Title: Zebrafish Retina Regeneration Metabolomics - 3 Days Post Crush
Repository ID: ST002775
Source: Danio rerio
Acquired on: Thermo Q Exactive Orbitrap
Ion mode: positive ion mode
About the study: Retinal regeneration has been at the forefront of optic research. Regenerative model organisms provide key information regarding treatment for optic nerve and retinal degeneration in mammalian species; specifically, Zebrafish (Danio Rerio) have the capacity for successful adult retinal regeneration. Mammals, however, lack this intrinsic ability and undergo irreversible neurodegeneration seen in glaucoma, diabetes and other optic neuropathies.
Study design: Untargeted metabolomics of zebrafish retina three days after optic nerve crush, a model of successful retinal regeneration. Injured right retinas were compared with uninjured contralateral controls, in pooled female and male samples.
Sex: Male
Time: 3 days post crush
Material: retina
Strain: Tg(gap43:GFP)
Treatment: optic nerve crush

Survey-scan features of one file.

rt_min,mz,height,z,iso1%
6.33,74.024,1.6e5,-,-
6.33,116.107,1.5e5,-,-
6.34,242.051,2.7e6,1,11
6.34,198.097,1.0e6,-,-
6.34,184.073,9.5e5,-,-
6.34,143.082,8.8e5,-,-
6.34,198.117,8.1e5,-,-
6.34,228.116,6.0e5,-,-
6.34,174.112,4.0e5,-,-
6.34,385.219,2.5e5,-,-
6.36,133.081,2.7e6,-,-
6.36,150.102,3.0e5,-,-
6.36,142.063,2.1e5,-,-
6.36,127.100,2.0e5,-,-
6.38,214.101,3.1e6,-,-
6.38,164.029,5.0e5,-,-
6.38,270.064,2.1e5,-,-
6.38,206.067,1.7e5,-,-
6.40,122.097,3.3e6,-,-
6.40,76.040,8.5e5,-,-
6.40,162.090,7.2e5,-,-
6.40,183.043,6.7e5,-,-
6.40,184.094,6.0e5,-,-
6.40,197.090,5.5e5,-,-
6.40,144.102,4.4e5,-,-
6.40,269.111,3.4e5,-,-
6.40,126.022,3.0e5,-,-
6.40,310.056,2.6e5,-,-
6.41,327.130,2.0e6,1,12
6.41,406.132,1.5e6,1,13
6.41,216.080,7.3e5,-,-
6.41,205.118,6.6e5,-,-
6.41,102.092,5.8e5,-,-
6.41,224.113,5.7e5,-,-
6.41,354.078,5.1e5,-,-
6.41,214.064,4.8e5,-,-
6.41,236.113,4.5e5,-,-
6.41,316.077,4.3e5,-,-
6.41,146.081,4.1e5,-,-
6.41,332.193,3.9e5,-,-
6.41,294.095,3.9e5,-,-
6.41,228.098,3.7e5,-,-
6.41,244.075,3.6e5,-,-
6.41,218.084,3.2e5,-,-
6.41,276.084,3.1e5,-,-
6.41,376.060,3.0e5,-,-
6.41,300.084,2.6e5,-,-
6.41,189.087,2.0e5,-,-
6.41,377.145,2.0e5,-,-
6.41,322.066,2.0e5,-,-
6.41,323.217,1.6e5,-,-
6.41,208.089,1.5e5,-,-
6.41,280.139,1.5e5,-,-
6.43,247.129,2.1e6,1,14
6.43,291.021,1.3e6,-,-
6.43,361.198,1.1e6,-,-
6.43,269.161,1.1e6,1,22
6.43,297.111,8.4e5,-,-
6.43,424.996,5.4e5,-,-
6.43,243.145,4.7e5,-,-
6.43,255.095,3.6e5,-,-
6.43,168.096,3.5e5,-,-
6.43,98.984,2.7e5,-,-
6.43,186.107,2.7e5,-,-
6.43,142.047,2.5e5,-,-
6.43,144.048,2.5e5,-,-
6.43,338.058,2.4e5,-,-
6.43,296.124,2.1e5,-,-
6.43,101.060,1.9e5,-,-
6.43,70.066,1.6e5,-,-
6.45,132.066,2.4e6,1,5
6.45,74.061,2.2e6,-,-
6.45,161.092,2.1e6,-,-
6.45,311.123,1.8e6,1,14
6.45,290.938,1.7e6,-,-
6.45,222.170,1.3e6,-,-
6.45,268.956,8.5e5,-,-
6.45,424.912,7.5e5,-,-
6.45,279.101,5.6e5,-,-
6.45,179.048,5.4e5,-,-
6.45,304.114,5.1e5,-,-
6.45,275.160,4.9e5,-,-
6.45,83.061,4.8e5,-,-
6.45,87.045,4.8e5,-,-
6.45,176.103,4.5e5,-,-
6.45,134.982,4.5e5,-,-
6.45,206.102,4.0e5,-,-
6.45,112.076,3.9e5,-,-
6.45,326.096,3.9e5,-,-
6.45,164.092,3.7e5,-,-
6.45,230.133,3.6e5,-,-
6.45,124.938,3.4e5,-,-
6.45,402.930,3.3e5,-,-
6.45,178.946,3.3e5,-,-
6.45,103.039,3.2e5,-,-
6.45,306.195,3.0e5,-,-
6.45,172.938,3.0e5,-,-
6.45,134.027,2.5e5,-,-
6.45,130.063,2.2e5,-,-
6.45,174.087,2.1e5,-,-
6.45,117.139,2.1e5,-,-
6.45,306.912,2.0e5,-,-
6.45,235.137,1.8e5,-,-
6.45,121.966,1.8e5,-,-
6.45,148.060,1.8e5,-,-
6.45,380.948,1.6e5,-,-
6.47,176.128,3.3e6,1,10
6.47,127.050,1.8e6,1,7
6.47,104.071,1.7e6,1,8
6.47,162.119,8.4e5,-,-
6.47,260.160,7.9e5,-,-
6.47,183.074,5.9e5,-,-
6.47,180.088,5.7e5,-,-
6.47,146.980,4.6e5,-,-
6.47,122.081,3.3e5,-,-
6.47,374.105,2.6e5,-,-
6.47,130.086,2.5e5,-,-
6.47,206.055,2.5e5,-,-
6.47,558.887,1.7e5,-,-
6.48,381.079,2.5e6,-,-
6.48,462.181,1.7e6,-,-
6.48,116.071,1.5e6,-,-
6.48,144.065,1.2e6,-,-
6.48,217.118,9.0e5,-,-
6.48,190.107,7.0e5,-,-
6.48,85.029,3.6e5,-,-
6.48,194.102,3.4e5,-,-
6.48,91.114,3.0e5,-,-
6.48,256.129,2.3e5,-,-
6.48,186.112,1.5e5,-,-
6.50,418.155,3.3e6,-,-
6.50,325.113,2.1e6,-,-
6.50,499.079,2.0e6,-,-
6.50,113.108,1.8e6,-,-
6.50,113.000,1.2e6,-,-
6.50,95.060,7.3e5,-,-
6.50,124.087,5.6e5,-,-
6.50,145.050,5.6e5,-,-
6.50,226.118,3.8e5,-,-
6.52,153.065,1.1e6,-,-
6.52,182.081,2.5e5,-,-
6.52,487.119,2.4e5,-,-
6.52,156.138,1.6e5,-,-
6.52,188.128,1.5e5,-,-
6.54,109.076,3.1e6,1,6
6.54,212.091,2.0e6,-,-
6.54,81.045,1.3e6,-,-
6.54,194.092,7.7e5,-,-
6.54,68.050,7.3e5,-,-
6.54,250.059,4.6e5,-,-
6.54,485.120,4.4e5,-,-
6.54,87.727,2.6e5,-,-
6.54,170.091,2.5e5,-,-
6.54,74.024,2.4e5,-,-
6.54,94.053,2.2e5,-,-
6.54,97.076,2.1e5,-,-
6.54,87.729,1.5e5,-,-
6.55,95.061,3.5e6,1,6
6.55,212.111,3.3e6,-,-
6.55,212.093,2.0e6,-,-
6.55,124.087,1.7e6,-,-
6.55,445.180,1.7e6,-,-
6.55,467.162,1.6e6,-,-
6.55,170.092,1.3e6,-,-
6.55,256.066,8.5e5,-,-
6.55,368.059,7.4e5,-,-
6.55,423.198,7.1e5,-,-
6.55,217.155,7.1e5,-,-
6.55,68.050,6.9e5,-,-
6.55,166.097,5.5e5,-,-
6.55,261.144,5.3e5,-,-
6.55,154.073,4.1e5,-,-
6.55,390.041,3.6e5,-,-
6.55,789.539,2.7e5,-,-
6.55,125.071,2.7e5,-,-
6.55,87.728,2.3e5,-,-
6.55,87.724,1.8e5,-,-
6.55,330.130,1.8e5,-,-
6.57,87.726,2.8e5,-,-
6.57,315.051,2.4e5,-,-
6.57,87.725,2.1e5,-,-
6.59,158.118,3.3e6,1,10
6.59,191.040,1.7e6,-,-
6.59,212.112,1.7e6,-,-
6.59,212.115,1.3e6,-,-
6.59,167.105,3.5e5,-,-
6.59,317.049,2.7e5,-,-
6.59,246.156,2.1e5,-,-
6.59,213.185,1.9e5,-,-
6.61,360.150,3.3e6,-,-
6.61,152.032,3.1e6,-,-
6.61,325.113,1.6e6,-,-
6.61,157.097,4.2e5,-,-
6.61,407.111,3.7e5,-,-
6.61,85.029,3.0e5,-,-
6.61,163.060,2.7e5,-,-
6.61,232.129,2.4e5,-,-
6.62,148.073,3.2e6,1,8
6.62,499.080,2.8e6,1,14
6.62,381.079,2.4e6,-,-
6.62,213.085,1.5e6,-,-
6.62,175.071,1.4e6,-,-
6.62,152.074,1.3e6,-,-
6.62,277.176,7.5e5,-,-
6.62,533.156,5.4e5,-,-
6.62,115.087,4.6e5,-,-
6.62,633.054,4.4e5,-,-
6.62,158.081,2.7e5,-,-
6.62,174.076,2.7e5,-,-
6.64,511.174,3.3e6,1,20
6.64,133.080,1.4e6,-,-
6.64,458.257,1.2e6,2,37
6.64,286.151,3.9e5,-,-
6.64,190.119,2.8e5,-,-
6.64,85.053,2.2e5,-,-
6.64,236.113,2.1e5,-,-
6.64,219.134,2.0e5,-,-
6.66,91.050,1.2e6,-,-
6.66,171.076,5.4e5,-,-
6.66,88.040,3.6e5,-,-
6.66,133.074,3.2e5,-,-
6.66,265.154,3.0e5,-,-
6.66,75.032,2.0e5,-,-
6.66,443.085,2.0e5,-,-
6.66,260.160,1.9e5,-,-
6.68,310.176,2.7e6,1,16
6.68,114.066,1.7e6,-,-
6.68,293.084,1.4e6,-,-
6.68,147.072,1.4e6,-,-
6.68,79.022,1.3e6,-,-
6.68,401.214,1.1e6,1,19
6.68,337.109,1.0e6,1,12
6.68,413.178,8.1e5,-,-
6.68,147.081,8.0e5,-,-
6.68,303.033,5.5e5,-,-
6.68,164.143,4.2e5,-,-
6.68,458.989,3.4e5,-,-
6.68,437.007,3.4e5,-,-
6.68,205.118,3.3e5,-,-
6.68,449.102,2.0e5,-,-
6.68,111.065,1.7e5,-,-
6.69,213.123,1.8e6,1,13
6.69,315.127,1.4e6,1,11
6.69,252.170,1.0e6,1,16
6.69,325.015,8.7e5,-,-
6.69,359.091,5.0e5,-,-
6.69,206.055,4.2e5,-,-
6.69,147.083,4.1e5,-,-
6.69,207.014,3.4e5,-,-
6.69,130.055,2.7e5,-,-
6.69,150.076,2.5e5,-,-
6.69,471.084,2.4e5,-,-
6.69,343.161,2.3e5,-,-
6.69,254.133,2.3e5,-,-
6.69,207.124,1.8e5,-,-
6.69,353.074,1.5e5,-,-
6.71,272.143,2.1e6,-,-
6.71,400.132,1.2e6,-,-
6.71,266.123,9.7e5,1,13
6.71,198.098,7.9e5,-,-
6.71,170.055,6.2e5,-,-
6.71,352.161,5.6e5,-,-
6.71,314.171,4.9e5,-,-
6.71,167.022,4.3e5,-,-
6.71,331.092,3.7e5,-,-
6.71,226.138,3.3e5,-,-
6.73,203.053,1.7e6,-,-
6.73,294.181,1.4e6,1,17
6.73,322.187,9.5e5,1,17
6.73,220.069,5.5e5,-,-
6.73,246.145,4.1e5,-,-
6.73,225.084,2.6e5,-,-
6.73,336.153,2.2e5,-,-
6.73,121.966,2.0e5,-,-
6.73,169.064,1.8e5,-,-
6.75,161.128,2.1e6,1,8
6.75,319.140,8.1e5,1,17
6.75,347.204,5.3e5,-,-
6.75,154.059,4.8e5,-,-
6.75,153.024,4.8e5,-,-
6.75,226.155,4.3e5,-,-
6.75,294.145,3.4e5,-,-
6.75,202.068,3.2e5,-,-
6.75,136.048,3.1e5,-,-
6.75,270.106,3.0e5,-,-
6.75,310.999,2.6e5,-,-
6.76,288.203,3.3e6,1,14
6.76,159.076,1.2e6,-,-
6.76,146.980,4.9e5,-,-
6.76,181.139,2.7e5,-,-
6.76,203.175,2.4e5,-,-
6.78,122.097,3.5e6,-,-
6.78,156.077,2.3e6,1,9
6.78,144.982,1.0e6,-,-
6.78,156.964,5.6e5,-,-
6.78,304.161,5.6e5,-,-
6.78,450.222,4.6e5,2,49
6.78,284.160,3.7e5,-,-
6.78,395.149,3.5e5,-,-
6.78,287.117,3.1e5,-,-
6.78,180.087,2.2e5,-,-
6.78,227.139,2.1e5,-,-
6.78,333.192,1.8e5,-,-
6.78,256.093,1.7e5,-,-
6.80,161.092,2.8e6,1,7
6.80,136.022,1.1e6,-,-
6.80,144.066,1.0e6,-,-
6.80,361.183,9.1e5,-,-
6.80,361.059,8.2e5,-,-
6.80,325.999,5.9e5,-,-
6.80,276.155,5.7e5,-,-
6.80,245.113,5.0e5,-,-
6.80,122.071,4.7e5,-,-
6.80,110.072,4.6e5,-,-
6.80,333.060,4.5e5,-,-
6.80,367.056,4.4e5,-,-
6.80,311.983,3.6e5,-,-
6.80,383.041,3.2e5,-,-
6.80,199.082,3.1e5,-,-
6.80,304.017,3.1e5,-,-
6.80,142.948,3.0e5,-,-
6.80,344.134,3.0e5,-,-
6.80,321.165,3.0e5,-,-
6.80,157.170,2.6e5,-,-
6.80,172.072,2.4e5,-,-
6.80,376.142,2.1e5,-,-
6.80,232.129,2.1e5,-,-
6.80,103.956,2.0e5,-,-
6.80,117.139,1.8e5,-,-
6.80,132.066,1.7e5,-,-
6.80,333.965,1.5e5,-,-
6.82,221.113,2.3e6,1,9
6.82,233.113,2.0e6,1,10
6.82,377.145,1.8e6,-,-
6.82,149.057,1.7e6,-,-
6.82,131.034,1.5e6,-,-
6.82,199.088,1.4e6,1,9
6.82,116.071,1.3e6,-,-
6.82,203.103,1.2e6,-,-
6.82,115.087,9.9e5,-,-
6.82,188.035,8.0e5,-,-
6.82,186.016,7.5e5,-,-
6.82,70.066,7.1e5,-,-
6.82,149.067,6.6e5,-,-
6.82,243.095,6.3e5,-,-
6.82,177.025,6.0e5,-,-
6.82,171.017,3.9e5,-,-
6.82,85.029,3.6e5,-,-
6.82,160.073,3.4e5,-,-
6.82,190.119,2.7e5,-,-
6.82,393.119,2.6e5,-,-
6.82,260.106,2.4e5,-,-
6.82,326.146,2.0e5,-,-
6.82,359.240,1.9e5,-,-
6.82,480.113,1.6e5,-,-
6.82,344.058,1.6e5,-,-
6.83,113.071,2.6e6,1,7
6.83,231.097,2.2e6,-,-
6.83,260.027,1.8e6,-,-
6.83,79.022,1.2e6,-,-
6.83,171.070,1.0e6,-,-
6.83,177.100,9.1e5,-,-
6.83,152.071,8.9e5,-,-
6.83,164.092,8.7e5,-,-
6.83,87.056,6.5e5,-,-
6.83,130.098,5.7e5,-,-
6.83,116.034,5.7e5,-,-
6.83,173.092,5.2e5,-,-
6.83,114.055,4.7e5,-,-
6.83,158.092,3.6e5,-,-
6.83,306.195,3.1e5,-,-
6.83,377.203,2.9e5,-,-
6.83,149.027,2.5e5,-,-
6.83,192.087,1.9e5,-,-
6.83,87.723,1.7e5,-,-
6.83,212.176,1.7e5,-,-
6.85,486.768,3.4e6,2,38
6.85,453.101,1.7e6,-,-
6.85,254.019,1.5e6,-,-
6.85,136.061,7.2e5,-,-
6.85,183.113,6.0e5,-,-
6.85,199.069,5.3e5,-,-
6.85,167.154,5.2e5,-,-
6.85,127.123,4.6e5,-,-
6.85,176.099,4.2e5,-,-
6.85,176.107,4.2e5,-,-
6.85,248.124,3.4e5,-,-
6.85,134.081,2.1e5,-,-
6.85,176.097,1.7e5,-,-
6.85,176.092,1.5e5,-,-
6.87,177.087,3.1e6,1,6
6.87,198.053,2.7e6,-,-
6.87,218.114,1.9e6,-,-
6.87,431.119,1.7e6,-,-
6.87,585.108,9.4e5,-,-
6.87,112.087,5.5e5,-,-
6.87,200.103,4.7e5,-,-
6.87,373.208,3.6e5,-,-
6.87,607.090,3.3e5,-,-
6.87,380.112,3.1e5,-,-
